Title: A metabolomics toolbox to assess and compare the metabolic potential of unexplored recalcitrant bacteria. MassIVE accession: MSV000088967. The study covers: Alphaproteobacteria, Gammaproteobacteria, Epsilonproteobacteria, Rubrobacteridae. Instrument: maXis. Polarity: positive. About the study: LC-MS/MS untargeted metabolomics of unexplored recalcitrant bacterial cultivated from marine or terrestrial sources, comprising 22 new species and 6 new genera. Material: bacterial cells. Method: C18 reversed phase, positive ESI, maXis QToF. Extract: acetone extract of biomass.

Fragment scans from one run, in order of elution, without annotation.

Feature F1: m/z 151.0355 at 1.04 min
VS [over 50%] | 68.982; 110.009
S [15 to 50%] | 66.019; 82.014; 86.993; 111.010; 128.019
M [4 to 15%] | 67.020; 68.016; 69.983; 70.979; 83.015; 84.011; 96.988; 112.006; 114.988; 129.020
W [up to 4%] | 87.993; 88.990; 100.024; 105.003; 130.017; 146.030

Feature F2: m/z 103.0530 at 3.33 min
VS [over 50%] | 77.039; 103.054
M [4 to 15%] | 95.049
W [up to 4%] | 78.042

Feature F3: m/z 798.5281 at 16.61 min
VS [over 50%] | 195.003
M [4 to 15%] | 196.007; 603.533; 625.516; 798.535

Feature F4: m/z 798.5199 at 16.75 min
VS [over 50%] | 195.003
M [4 to 15%] | 603.537; 625.514

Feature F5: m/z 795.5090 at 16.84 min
VS [over 50%] | 195.003
S [15 to 50%] | 795.507
M [4 to 15%] | 603.532; 625.517; 793.494

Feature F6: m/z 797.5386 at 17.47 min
VS [over 50%] | 195.003
S [15 to 50%] | 797.530
M [4 to 15%] | 196.006; 603.534; 625.518
W [up to 4%] | 69.070; 604.538

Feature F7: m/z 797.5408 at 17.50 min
VS [over 50%] | 195.003
M [4 to 15%] | 603.535; 625.517
W [up to 4%] | 69.070; 196.006; 604.538; 626.521

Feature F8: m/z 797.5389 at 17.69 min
VS [over 50%] | 195.003
S [15 to 50%] | 797.533
M [4 to 15%] | 603.536; 625.518
W [up to 4%] | 81.070; 196.006; 604.536

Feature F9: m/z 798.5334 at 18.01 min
VS [over 50%] | 195.003
M [4 to 15%] | 196.007; 603.535; 798.534
W [up to 4%] | 69.070; 81.070; 95.085; 604.534; 625.515

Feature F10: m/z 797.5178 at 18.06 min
VS [over 50%] | 195.002
S [15 to 50%] | 797.528
M [4 to 15%] | 196.006; 603.533; 625.513
W [up to 4%] | 69.070; 83.086; 604.538; 626.516

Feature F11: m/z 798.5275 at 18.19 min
VS [over 50%] | 195.003
M [4 to 15%] | 196.007; 603.535; 625.517; 798.532
W [up to 4%] | 81.069; 83.085; 95.086; 604.537; 626.521

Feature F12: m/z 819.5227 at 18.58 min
VS [over 50%] | 198.974; 819.511
M [4 to 15%] | 124.937

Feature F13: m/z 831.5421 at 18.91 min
VS [over 50%] | 831.542
M [4 to 15%] | 226.083; 603.532; 604.534

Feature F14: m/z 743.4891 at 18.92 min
VS [over 50%] | 743.489
M [4 to 15%] | 195.003; 575.503

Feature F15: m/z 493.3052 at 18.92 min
VS [over 50%] | 493.305

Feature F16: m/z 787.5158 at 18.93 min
VS [over 50%] | 787.515

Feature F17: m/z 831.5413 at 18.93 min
VS [over 50%] | 831.542
W [up to 4%] | 603.533; 604.536

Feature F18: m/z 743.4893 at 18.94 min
VS [over 50%] | 743.488
M [4 to 15%] | 195.003
W [up to 4%] | 575.502

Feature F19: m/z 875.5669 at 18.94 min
VS [over 50%] | 875.568
W [up to 4%] | 198.974; 819.510

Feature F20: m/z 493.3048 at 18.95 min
VS [over 50%] | 493.305
W [up to 4%] | 307.263

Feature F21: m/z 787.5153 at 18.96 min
VS [over 50%] | 787.515

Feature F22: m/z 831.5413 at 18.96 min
VS [over 50%] | 831.542
W [up to 4%] | 168.042; 226.084; 604.536

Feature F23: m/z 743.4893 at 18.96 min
VS [over 50%] | 743.490
M [4 to 15%] | 195.003
W [up to 4%] | 575.501

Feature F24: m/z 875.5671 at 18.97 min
VS [over 50%] | 875.568
W [up to 4%] | 198.974; 819.512

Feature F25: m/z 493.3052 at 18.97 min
VS [over 50%] | 493.305
W [up to 4%] | 307.263

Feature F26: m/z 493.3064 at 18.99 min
VS [over 50%] | 493.305

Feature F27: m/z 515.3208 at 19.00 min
VS [over 50%] | 515.318; 515.819

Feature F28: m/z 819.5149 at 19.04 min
VS [over 50%] | 819.509
S [15 to 50%] | 198.974
M [4 to 15%] | 124.937

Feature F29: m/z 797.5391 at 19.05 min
VS [over 50%] | 195.003
S [15 to 50%] | 797.528
M [4 to 15%] | 603.532; 625.515
W [up to 4%] | 95.085; 196.006; 604.537

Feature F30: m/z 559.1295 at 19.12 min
VS [over 50%] | 559.130
M [4 to 15%] | 559.345

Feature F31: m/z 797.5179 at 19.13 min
VS [over 50%] | 195.002
S [15 to 50%] | 797.527
M [4 to 15%] | 603.534; 625.516
W [up to 4%] | 81.069; 83.085; 95.085; 196.006; 604.537; 626.516

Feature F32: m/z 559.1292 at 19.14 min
VS [over 50%] | 559.129
M [4 to 15%] | 559.342

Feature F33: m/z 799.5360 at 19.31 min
VS [over 50%] | 195.003
S [15 to 50%] | 797.528
M [4 to 15%] | 196.007; 603.533; 625.515
W [up to 4%] | 67.054; 69.069; 81.070; 197.007; 604.538; 626.518; 799.535

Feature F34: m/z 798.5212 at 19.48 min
VS [over 50%] | 195.003
M [4 to 15%] | 603.534; 625.514; 798.532
W [up to 4%] | 69.069; 81.070; 196.006; 604.535

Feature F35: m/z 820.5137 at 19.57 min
VS [over 50%] | 198.974; 820.512
M [4 to 15%] | 124.937

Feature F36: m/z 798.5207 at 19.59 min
VS [over 50%] | 195.003
M [4 to 15%] | 196.006; 603.533; 625.514; 798.531
W [up to 4%] | 83.085; 95.086; 604.539

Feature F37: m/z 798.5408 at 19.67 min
VS [over 50%] | 195.003
M [4 to 15%] | 196.006; 603.534; 625.514; 798.533
W [up to 4%] | 95.085; 604.539

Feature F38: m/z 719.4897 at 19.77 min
VS [over 50%] | 719.490
M [4 to 15%] | 195.003; 549.486; 577.517
W [up to 4%] | 578.520

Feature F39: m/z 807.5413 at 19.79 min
VS [over 50%] | 807.541
W [up to 4%] | 265.964

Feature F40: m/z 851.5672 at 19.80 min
VS [over 50%] | 851.568
M [4 to 15%] | 248.065

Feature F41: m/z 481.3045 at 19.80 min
VS [over 50%] | 481.304
W [up to 4%] | 283.264

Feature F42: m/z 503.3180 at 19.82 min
VS [over 50%] | 503.318

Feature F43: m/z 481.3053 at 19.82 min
VS [over 50%] | 481.305
W [up to 4%] | 283.264

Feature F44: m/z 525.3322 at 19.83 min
VS [over 50%] | 525.332

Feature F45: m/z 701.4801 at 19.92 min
VS [over 50%] | 701.479
M [4 to 15%] | 90.976; 226.951
W [up to 4%] | 294.940; 362.924

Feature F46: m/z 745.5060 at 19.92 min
VS [over 50%] | 745.505
M [4 to 15%] | 195.003
W [up to 4%] | 577.520; 743.477

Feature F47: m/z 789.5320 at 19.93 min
VS [over 50%] | 789.531
W [up to 4%] | 507.277

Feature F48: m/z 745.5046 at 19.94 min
VS [over 50%] | 745.504
M [4 to 15%] | 195.002
W [up to 4%] | 577.515

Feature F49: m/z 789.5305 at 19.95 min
VS [over 50%] | 789.531
W [up to 4%] | 226.951; 507.276; 579.298

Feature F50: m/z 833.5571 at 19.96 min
VS [over 50%] | 833.557
W [up to 4%] | 551.303

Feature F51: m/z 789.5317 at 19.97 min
VS [over 50%] | 789.532
W [up to 4%] | 507.274
